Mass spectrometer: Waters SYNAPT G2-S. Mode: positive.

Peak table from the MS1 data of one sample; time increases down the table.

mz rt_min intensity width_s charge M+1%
663.452 1.26 1.5e5 13 1 42
721.504 1.26 9.1e4 13 1 46
701.407 1.26 7.0e4 13 - -
430.242 1.26 1.7e4 12 - -
239.149 1.35 5.6e4 21 - -
475.300 1.35 3.6e4 26 1 26
119.086 1.35 2.5e4 14 - -
301.216 1.35 9.9e3 14 - -
285.221 1.35 8.1e3 14 - -
311.236 1.35 8.0e3 26 - -
343.074 1.35 7.6e3 17 - -
461.287 1.41 6.1e5 12 1 20
563.354 1.41 1.1e5 12 - -
489.339 1.41 1.1e5 12 - -
385.273 1.41 7.3e4 17 - -
519.328 1.41 6.1e4 12 1 26
133.086 1.41 6.0e4 21 - -
283.175 1.41 3.5e4 12 - -
177.112 1.41 3.4e4 26 - -
327.201 1.41 3.3e4 21 - -
608.385 1.41 2.6e4 21 - -
491.297 1.41 2.4e4 21 - -
569.433 1.41 1.9e4 26 - -
535.323 1.41 1.6e4 21 - -
442.363 1.41 1.5e4 12 - -
371.227 1.41 1.4e4 25 - -
221.138 1.41 1.3e4 12 - -
679.438 1.41 1.3e4 30 - -
681.417 1.49 5.9e5 12 1 31
637.391 1.49 2.9e5 17 1 30
753.493 1.49 4.2e4 25 - -
421.315 1.49 4.0e4 16 - -
827.511 1.49 2.7e4 12 - -
389.229 1.49 2.5e4 12 - -
739.459 1.49 2.5e4 12 - -
345.205 1.49 2.2e4 16 - -
523.305 1.49 1.6e4 21 - -
695.433 1.49 1.6e4 17 - -
784.490 1.49 1.5e4 25 - -
621.416 1.49 1.5e4 21 - -
